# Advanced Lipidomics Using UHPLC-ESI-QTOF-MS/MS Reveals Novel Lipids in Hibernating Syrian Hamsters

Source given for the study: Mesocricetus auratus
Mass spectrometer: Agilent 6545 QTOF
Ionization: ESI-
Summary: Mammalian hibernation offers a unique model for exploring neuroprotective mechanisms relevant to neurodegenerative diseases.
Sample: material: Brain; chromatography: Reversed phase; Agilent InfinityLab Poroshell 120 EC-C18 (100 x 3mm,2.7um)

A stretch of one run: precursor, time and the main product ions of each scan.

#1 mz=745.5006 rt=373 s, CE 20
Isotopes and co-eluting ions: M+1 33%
# mz	RelativeIntensity
64.917	3
100.121	4
147.149	3
253.218	11
295.158	2
307.226	3
315.864	4
316.010	1
325.269	6
330.858	3
350.768	3
365.266	2
468.804	7
482.670	2
516.310	1
548.861	1
573.951	3
574.820	2
652.929	4
677.124	8
702.735	2
718.454	3
745.502	100

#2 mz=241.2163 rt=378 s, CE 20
# mz	RelativeIntensity
111.862	18
169.187	19
176.041	24
179.000	15
241.218	100

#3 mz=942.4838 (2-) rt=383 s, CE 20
# mz	RelativeIntensity
65.127	8
78.780	6
85.008	6
122.971	5
133.018	9
169.986	8
182.582	7
186.933	5
244.004	7
358.938	5
359.930	5
374.432	6
396.824	5
453.947	11
494.221	6
583.962	7
613.859	7
695.944	7
697.200	6
719.750	5
822.541	5
917.606	6
942.486	100
1018.867	10
1074.900	6
1109.131	6
1283.165	5
1434.105	5

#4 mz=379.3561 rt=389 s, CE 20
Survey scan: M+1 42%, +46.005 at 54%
# mz	RelativeIntensity
44.008	2
60.905	3
73.899	6
100.965	2
111.005	1
116.973	8
130.886	4
169.089	6
180.915	5
182.095	6
227.970	2
239.197	19
264.888	3
271.166	4
278.778	3
284.264	3
301.212	1
308.244	6
333.185	4
344.780	2
345.891	5
361.277	1
379.358	100

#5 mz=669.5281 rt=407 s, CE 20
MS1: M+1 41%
# mz	RelativeIntensity
42.011	6
59.014	100
61.989	6
210.970	7
216.113	5
262.308	10
282.886	5
282.947	10
312.063	10
323.391	2
337.771	2
350.912	2
366.969	4
424.178	7
431.784	2
497.029	3
514.944	4
551.857	6
552.894	7
553.564	5
567.311	5
587.871	7
593.407	7
653.953	3

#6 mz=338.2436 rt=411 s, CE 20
# mz	RelativeIntensity
61.034	2
63.005	13
112.075	11
113.064	24
138.884	10
138.927	8
143.842	5
144.961	8
144.982	9
165.936	12
225.161	12
255.231	28
273.140	4
320.231	7
338.244	100

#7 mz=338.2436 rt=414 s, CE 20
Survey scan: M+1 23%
# mz	RelativeIntensity
62.008	46
112.074	22
173.093	15
210.202	15
217.059	12
225.161	40
227.943	24
255.232	34
294.250	20
318.712	9
320.230	23
338.244	100

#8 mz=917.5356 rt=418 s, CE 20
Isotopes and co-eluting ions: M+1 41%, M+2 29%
# mz	RelativeIntensity
141.014	15
156.812	12
156.986	4
206.203	8
223.002	5
241.011	3
276.208	6
311.167	5
315.208	3
325.238	5
338.397	4
380.206	4
473.024	4
499.310	5
578.581	4
595.483	4
614.866	6
651.716	5
765.310	5
789.425	8
792.272	9
835.532	100
835.840	3
836.538	15
858.029	4
881.258	4
908.937	4
917.533	12

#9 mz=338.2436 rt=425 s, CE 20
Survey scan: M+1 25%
# mz	RelativeIntensity
41.998	4
108.020	7
129.103	13
129.945	2
163.153	4
164.072	6
172.155	6
183.011	12
191.167	7
207.151	6
211.904	2
225.160	26
238.155	5
255.236	6
256.237	14
256.893	6
265.825	8
320.231	25
321.781	19
338.244	100

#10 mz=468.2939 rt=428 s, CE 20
# mz	RelativeIntensity
42.953	3
45.993	8
59.013	40
60.018	4
61.989	54
83.050	3
96.978	5
141.018	68
141.054	10
141.187	2
183.006	2
203.015	6
223.018	17
241.184	7
291.160	2
297.139	4
304.946	2
305.207	8
340.223	8
392.345	5
397.341	3
407.281	4
408.281	100
409.278	23
415.330	4
457.270	8

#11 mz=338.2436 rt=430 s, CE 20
# mz	RelativeIntensity
59.014	21
68.994	4
89.968	5
95.050	6
112.076	24
116.970	24
153.880	2
167.808	13
191.086	5
191.109	13
207.040	5
214.803	3
225.157	48
234.059	16
238.078	4
240.768	4
245.858	8
256.232	12
288.888	10
310.260	3
320.237	12
338.244	100

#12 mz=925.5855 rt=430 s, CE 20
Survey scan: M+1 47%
# mz	RelativeIntensity
59.014	31
130.921	4
141.016	80
141.125	5
177.149	8
182.968	6
183.003	4
223.019	100
259.875	7
292.193	7
298.373	7
322.161	10
419.668	6
495.685	4
522.296	12
630.482	7
637.547	4
642.810	6
687.540	16
688.446	5
720.458	4
738.953	5
761.580	12
770.549	6
781.399	9
843.584	13
844.470	6
925.595	9

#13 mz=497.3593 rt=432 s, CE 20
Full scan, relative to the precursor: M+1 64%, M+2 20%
# mz	RelativeIntensity
43.000	8
52.046	5
110.007	11
111.004	100
125.005	4
165.981	6
219.806	5
228.122	5
250.995	6
283.261	4
310.867	2
319.777	3
361.028	2
387.723	2
402.965	2
403.990	2
421.391	3
477.349	8
477.971	3
478.350	3
479.340	2
480.886	4
497.357	18

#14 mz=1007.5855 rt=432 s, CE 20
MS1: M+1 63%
# mz	RelativeIntensity
57.975	13
89.113	4
100.121	7
123.921	4
141.015	79
194.795	4
223.023	7
305.022	100
305.322	5
375.713	7
409.459	6
417.911	5
598.892	7
622.143	9
653.480	9
703.315	5
732.907	9
761.575	5
831.051	10
843.587	32
843.977	4
844.592	5
860.420	6
873.106	6
884.355	6
914.018	8
979.983	6
987.183	5

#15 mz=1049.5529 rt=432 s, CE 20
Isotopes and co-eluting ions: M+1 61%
# mz	RelativeIntensity
54.963	4
71.097	7
141.014	10
182.968	7
234.794	5
247.944	4
349.215	4
360.018	6
385.727	8
411.190	4
465.361	5
488.867	5
516.436	8
522.528	5
574.459	8
673.474	4
748.255	5
807.794	4
885.440	6
885.547	100
886.554	11
888.116	5
967.475	7
967.547	8
989.530	20
1009.527	5
1029.543	4
1049.554	13

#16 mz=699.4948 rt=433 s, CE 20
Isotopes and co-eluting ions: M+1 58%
# mz	RelativeIntensity
59.015	10
69.040	16
85.006	11
143.108	22
159.013	10
187.827	9
246.981	8
253.219	33
255.233	31
279.207	11
279.233	79
281.246	12
291.202	16
295.224	15
299.274	10
306.995	18
348.982	15
420.656	10
430.991	11
437.841	10
456.877	8
470.992	7
548.482	8
582.256	20
590.511	11
617.472	19
666.881	10
699.486	100

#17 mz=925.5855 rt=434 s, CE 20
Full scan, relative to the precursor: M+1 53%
# mz	RelativeIntensity
141.017	100
142.017	7
168.038	5
211.186	7
223.019	78
223.242	10
390.980	11
447.117	5
492.006	8
524.434	9
565.995	12
687.543	14
701.187	7
702.507	5
730.126	7
756.834	5
761.584	16
783.236	6
798.127	7
810.941	7
843.606	6
844.016	8
851.554	6
865.641	10
866.669	5
890.151	7
919.859	11
925.581	13

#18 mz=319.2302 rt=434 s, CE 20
# mz	RelativeIntensity
57.990	9
59.066	7
79.958	38
113.021	16
230.005	7
257.082	3
310.891	1
319.230	100

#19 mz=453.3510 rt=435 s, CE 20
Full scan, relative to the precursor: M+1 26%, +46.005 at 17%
# mz	RelativeIntensity
83.049	3
85.006	3
85.117	1
99.008	2
111.081	2
122.967	1
142.977	1
158.983	1
167.939	1
234.911	1
236.287	1
243.902	1
271.168	1
289.213	2
290.011	2
316.282	2
333.912	1
349.214	1
349.767	1
363.025	1
366.376	2
393.286	2
398.022	1
419.247	1
433.360	1
453.353	100

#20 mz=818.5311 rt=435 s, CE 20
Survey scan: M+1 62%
# mz	RelativeIntensity
61.988	5
102.057	3
116.969	2
206.000	1
220.853	2
224.036	5
281.243	1
283.264	13
327.233	11
349.433	1
352.312	2
373.098	2
379.009	6
380.004	5
381.080	1
398.714	1
404.159	3
499.076	2
524.610	3
621.181	3
653.979	2
683.096	2
731.525	1
732.446	1
782.497	3
786.566	1
801.754	2
818.532	100

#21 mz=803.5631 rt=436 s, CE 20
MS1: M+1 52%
# mz	RelativeIntensity
61.989	100
122.967	6
192.811	7
233.876	2
288.257	2
322.380	4
419.667	3
490.572	2
511.065	3
590.383	5
728.968	2
748.588	3
803.562	10

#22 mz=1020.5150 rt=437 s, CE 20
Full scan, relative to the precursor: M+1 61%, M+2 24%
# mz	RelativeIntensity
61.987	6
93.077	2
98.957	14
122.040	2
141.006	4
150.196	3
179.851	6
325.185	3
366.988	5
424.293	3
460.927	3
479.794	3
500.981	2
546.312	6
571.191	4
588.920	3
608.954	3
613.437	3
660.151	2
707.404	6
755.956	5
769.470	4
856.512	11
870.972	2
938.513	66
939.518	14
989.150	2
1020.515	100

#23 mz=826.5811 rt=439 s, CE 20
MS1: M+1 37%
# mz	RelativeIntensity
68.983	6
84.012	7
84.951	12
85.008	100
123.967	6
183.091	7
230.923	3
291.199	11
297.245	5
374.246	6
415.132	4
477.182	6
545.070	4
621.961	11
627.450	3
714.074	3
740.564	6
743.548	4
744.562	4
745.549	4
748.544	10
766.565	12
768.565	5
768.880	4
786.572	7
787.014	4
795.028	4
807.471	6

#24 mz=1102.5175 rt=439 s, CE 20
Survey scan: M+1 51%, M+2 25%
# mz	RelativeIntensity
56.048	7
122.967	56
141.014	8
199.859	9
215.210	5
245.907	5
269.937	6
286.266	11
321.176	4
325.181	21
362.296	5
489.335	8
507.378	5
561.252	8
639.642	4
683.259	6
685.260	6
746.374	11
934.580	5
938.512	50
939.512	8
957.322	9
978.718	4
1020.511	51
1021.514	16
1031.620	4
1066.860	10
1102.518	100

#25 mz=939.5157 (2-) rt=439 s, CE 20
# mz	RelativeIntensity
43.405	4
129.510	3
258.561	2
277.184	2
284.229	2
289.818	3
327.232	4
357.932	15
414.146	3
419.248	4
421.492	5
451.965	3
469.945	9
491.945	14
568.271	4
575.134	2
581.959	6
693.976	8
715.976	7
775.775	3
805.982	5
857.467	4
857.512	17
939.516	100
941.135	3
1356.182	3
1464.464	3
1476.310	3

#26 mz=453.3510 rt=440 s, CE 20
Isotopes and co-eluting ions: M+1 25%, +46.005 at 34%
# mz	RelativeIntensity
60.994	3
72.008	3
83.050	4
96.890	2
141.014	3
173.871	1
181.894	4
187.133	8
206.955	4
215.164	6
270.131	4
284.335	4
292.080	2
319.108	5
330.869	1
374.078	1
379.266	3
401.982	2
421.905	3
425.159	4
453.352	100

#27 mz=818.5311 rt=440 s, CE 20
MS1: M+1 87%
# mz	RelativeIntensity
68.995	14
212.111	15
216.747	7
225.166	11
267.136	4
302.368	22
326.906	8
359.168	15
363.652	8
373.338	9
466.978	4
477.201	8
487.710	8
492.469	5
504.268	11
519.568	6
572.803	8
580.957	5
601.564	15
681.634	5
690.034	9
737.496	12
738.761	10
744.430	6
760.491	9
782.157	9
782.494	22
818.530	100

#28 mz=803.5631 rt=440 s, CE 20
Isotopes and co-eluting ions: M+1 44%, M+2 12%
# mz	RelativeIntensity
61.989	100
64.005	12
90.867	8
96.958	17
142.877	8
188.968	6
248.931	17
266.840	7
312.757	7
396.350	11
401.146	6
413.864	6
450.895	20
471.192	22
494.762	5
537.962	8
637.825	5
647.082	5
647.873	7
684.189	12
687.547	38
693.123	12
723.353	14
727.286	5
737.552	6
743.567	5
771.257	5
776.414	13

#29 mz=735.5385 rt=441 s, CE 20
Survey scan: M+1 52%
# mz	RelativeIntensity
59.014	100
113.099	5
141.018	6
141.051	8
162.056	5
163.146	5
169.117	9
173.135	11
194.990	4
200.115	4
224.099	4
255.204	6
264.891	6
273.222	14
283.264	86
284.267	15
299.196	8
300.207	6
317.211	48
329.247	19
330.250	6
336.335	7
477.386	4
662.363	6
683.432	5
691.824	7
731.384	5
735.536	13

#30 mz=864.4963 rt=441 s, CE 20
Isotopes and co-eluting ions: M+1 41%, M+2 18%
# mz	RelativeIntensity
62.989	6
156.826	3
189.010	5
215.985	4
255.233	8
258.019	3
259.226	6
265.149	3
302.335	5
327.227	4
343.246	4
478.268	3
490.966	4
496.232	5
522.367	5
572.836	9
615.270	5
655.462	3
678.941	3
756.299	3
782.490	20
783.369	4
783.499	8
790.536	53
790.654	4
791.534	4
804.245	2
864.499	100

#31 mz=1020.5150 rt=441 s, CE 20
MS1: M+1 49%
# mz	RelativeIntensity
98.956	8
156.944	3
215.164	7
263.975	5
460.739	7
462.158	4
496.564	4
511.858	7
531.317	7
542.193	6
546.279	6
680.536	4
685.359	4
718.892	5
780.071	4
830.973	3
856.138	4
856.521	11
866.444	4
869.546	3
876.927	4
922.549	6
923.367	4
938.512	100
939.518	11
941.091	4
960.458	3
1020.513	96

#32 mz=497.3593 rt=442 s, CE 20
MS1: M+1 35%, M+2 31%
# mz	RelativeIntensity
43.000	39
65.003	15
96.037	3
110.007	11
111.004	100
195.010	4
228.931	4
238.852	6
275.325	3
299.221	6
318.934	7
332.691	13
355.319	7
362.657	4
397.265	2
414.974	4
439.074	6
451.323	5
451.436	7
477.357	17
497.359	27

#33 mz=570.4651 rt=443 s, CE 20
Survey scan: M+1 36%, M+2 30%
# mz	RelativeIntensity
44.927	17
126.956	39
127.002	12
138.176	12
169.876	9
170.938	27
183.001	100
183.933	24
190.787	14
197.972	34
204.185	27
218.053	18
244.731	29
246.046	37
258.071	14
300.863	29
325.178	63
368.354	31
405.143	13
406.082	52
421.726	10
429.997	10
456.936	49
457.315	35
468.921	19
499.364	39
501.509	66
511.292	13

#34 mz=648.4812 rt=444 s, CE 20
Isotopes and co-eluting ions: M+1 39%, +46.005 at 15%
# mz	RelativeIntensity
68.997	10
91.076	3
112.985	100
162.840	3
222.919	2
254.033	3
343.652	7
344.007	3
383.030	2
387.000	2
404.187	2
441.064	6
497.006	2
510.860	2
548.907	3
566.227	4
567.245	3
613.346	3
642.962	2

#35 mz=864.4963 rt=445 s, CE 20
# mz	RelativeIntensity
78.956	3
86.887	3
122.967	3
125.972	4
146.964	7
245.237	4
255.231	14
327.229	8
377.865	5
465.705	4
544.261	2
550.258	7
558.152	4
558.866	2
588.405	4
646.228	2
695.454	3
721.857	4
782.497	21
783.492	3
785.776	2
790.538	100
791.539	15
803.014	4
805.497	4
851.219	2
864.494	64

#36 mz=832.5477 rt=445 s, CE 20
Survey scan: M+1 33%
# mz	RelativeIntensity
146.985	2
170.960	2
191.178	7
226.974	4
261.251	13
272.145	5
283.266	4
295.881	3
300.009	6
327.232	8
340.087	7
359.876	2
423.720	3
439.091	6
472.215	3
567.958	6
594.275	7
625.666	4
666.416	6
666.827	2
667.994	7
706.876	4
732.662	5
767.695	6
779.021	4
796.675	3
812.485	2
832.549	100

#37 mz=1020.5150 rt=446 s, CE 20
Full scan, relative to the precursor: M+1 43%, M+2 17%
# mz	RelativeIntensity
55.923	17
98.954	59
108.945	9
124.029	7
280.213	6
283.269	13
290.017	9
345.975	14
411.435	7
498.354	9
519.456	21
530.324	10
581.260	11
592.218	11
673.881	12
804.995	13
856.510	12
905.440	8
938.512	87
939.464	7
939.516	17
946.451	11
956.342	12
965.997	8
991.390	8
998.599	9
1011.681	10
1020.516	100

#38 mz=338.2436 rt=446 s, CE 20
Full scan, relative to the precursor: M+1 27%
# mz	RelativeIntensity
63.006	5
65.038	14
101.966	5
108.992	2
113.082	3
115.870	13
136.936	10
153.099	6
196.893	2
224.177	17
225.156	21
255.235	5
276.086	2
305.158	7
320.231	13
330.144	8
333.366	3
338.244	100

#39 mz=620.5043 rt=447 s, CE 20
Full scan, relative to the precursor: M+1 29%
# mz	RelativeIntensity
61.988	4
64.971	16
65.002	20
84.011	34
85.008	100
97.133	4
116.973	3
143.988	22
183.967	7
248.000	5
268.204	4
344.025	9
344.897	2
356.939	2
402.178	6
423.868	2
435.927	7
472.215	8
477.934	6
481.482	3
507.044	3
522.964	3
545.532	9
560.516	3
578.742	3
601.625	9

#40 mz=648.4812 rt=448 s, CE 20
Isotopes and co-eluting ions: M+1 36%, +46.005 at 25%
# mz	RelativeIntensity
47.910	2
68.995	16
112.984	100
113.151	2
146.140	2
239.030	6
262.268	3
273.920	8
309.209	5
320.100	3
344.013	16
345.013	9
413.977	3
485.255	6
502.366	11
508.373	8
509.486	3
521.526	2
533.458	4
553.057	5
561.178	4
566.253	4
570.900	5
575.373	7
625.971	6
628.939	3
641.079	2

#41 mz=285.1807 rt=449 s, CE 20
# mz	RelativeIntensity
59.014	100
71.038	7
92.014	11
92.986	6
100.966	12
121.082	5
141.898	13
161.923	16
180.901	10
223.209	7
225.156	3
225.906	7
233.873	8
251.122	9
255.917	8
262.207	15

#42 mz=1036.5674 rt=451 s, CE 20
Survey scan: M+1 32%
# mz	RelativeIntensity
44.001	5
59.013	20
99.024	6
112.986	17
113.104	6
141.017	54
143.993	10
223.018	16
305.023	100
333.689	7
359.840	9
496.464	5
547.322	4
599.521	4
619.908	5
722.810	4
777.683	8
799.950	8
805.981	6
866.454	5
872.562	5
894.791	5
936.204	11
938.515	6
939.906	11
975.514	7
1023.419	4
1036.579	10

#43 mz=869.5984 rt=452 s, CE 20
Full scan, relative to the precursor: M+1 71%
# mz	RelativeIntensity
141.016	100
152.037	4
171.902	4
210.806	3
218.253	4
222.209	7
234.815	3
260.032	3
290.978	4
353.409	4
449.199	4
481.785	7
519.654	10
541.214	8
624.841	4
643.158	5
656.391	6
669.243	6
694.477	3
713.563	9
728.220	6
761.555	7
783.469	7
796.557	4
806.898	7
807.007	8
809.507	16
813.872	6

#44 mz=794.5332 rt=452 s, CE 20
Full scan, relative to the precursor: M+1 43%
# mz	RelativeIntensity
59.015	3
61.989	4
114.930	9
153.919	13
184.025	2
254.216	5
259.243	4
280.213	1
283.261	9
303.237	6
324.880	5
334.019	3
366.960	2
508.301	14
511.677	3
550.943	4
554.677	7
555.102	2
604.048	1
627.998	3
630.070	3
655.658	2
681.997	2
708.846	2
720.542	7
735.497	4
747.646	4
794.532	100

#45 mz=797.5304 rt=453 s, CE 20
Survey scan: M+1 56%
# mz	RelativeIntensity
59.013	6
61.989	2
73.993	3
82.981	2
138.867	2
149.059	7
168.972	3
256.232	2
283.267	6
303.231	12
346.706	2
369.811	3
453.363	3
473.931	3
490.582	3
493.294	6
511.292	4
513.311	2
517.902	3
560.618	5
605.903	4
623.045	4
701.344	2
718.538	3
733.830	2
787.517	7
791.378	3
797.534	100

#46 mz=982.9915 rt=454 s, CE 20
# mz	RelativeIntensity
59.010	12
61.989	100
81.017	4
122.971	7
141.018	7
168.985	8
169.986	11
265.134	5
337.841	5
342.931	5
375.922	6
470.766	4
493.040	6
522.399	6
604.610	6
613.262	5
691.926	6
796.538	5
805.981	6
806.797	9
806.982	16
807.412	4
807.996	16
808.994	23
858.515	7
923.489	5
966.850	6
982.986	24

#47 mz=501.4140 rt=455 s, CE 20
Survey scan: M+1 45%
# mz	RelativeIntensity
53.076	3
59.015	100
62.985	3
94.994	6
161.806	2
172.167	4
195.209	3
243.222	6
252.111	3
270.212	10
334.973	14
415.661	3
428.929	2
472.207	3
483.037	6

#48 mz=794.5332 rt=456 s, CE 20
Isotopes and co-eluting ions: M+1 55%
# mz	RelativeIntensity
61.989	10
136.130	7
175.207	3
221.950	3
232.017	3
259.237	5
280.975	3
303.230	29
325.275	8
363.216	3
378.304	3
408.926	5
423.969	2
430.477	4
444.886	5
513.667	10
547.948	5
575.409	2
577.945	2
631.120	9
635.439	3
638.869	2
661.624	3
713.284	5
718.528	10
720.560	4
787.023	4
794.533	100

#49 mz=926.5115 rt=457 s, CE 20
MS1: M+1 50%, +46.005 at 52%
# mz	RelativeIntensity
48.998	6
141.018	13
255.235	7
306.669	13
324.216	19
337.798	6
364.723	8
366.928	5
368.294	6
374.361	7
385.082	12
390.925	7
439.042	6
477.311	7
498.277	5
506.698	10
538.784	6
563.897	6
566.996	7
583.037	15
687.940	12
698.558	6
762.508	100
844.511	69
845.515	35
866.649	6
882.495	7
926.518	11

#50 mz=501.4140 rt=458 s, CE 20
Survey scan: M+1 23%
# mz	RelativeIntensity
59.013	100
59.946	4
65.010	18
80.087	3
80.916	19
106.994	5
108.919	3
141.014	5
172.965	17
194.055	6
210.994	11
211.079	5
224.785	6
255.114	8
261.290	10
290.100	5
299.004	14
302.064	3
336.895	8
340.118	7
351.693	14
367.014	2
371.060	3
403.014	6
441.426	6
452.017	9
470.224	6

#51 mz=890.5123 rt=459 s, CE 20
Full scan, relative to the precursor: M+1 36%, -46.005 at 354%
# mz	RelativeIntensity
65.951	7
119.891	5
163.181	13
185.942	8
202.031	5
222.152	9
239.256	10
267.090	11
390.033	7
405.228	6
494.236	4
497.880	10
582.675	15
620.471	7
621.979	5
659.017	10
717.452	11
732.343	6
770.771	5
773.831	6
781.788	7
805.350	9
808.509	7
818.444	10
870.370	5
870.481	28
871.484	4
890.510	100
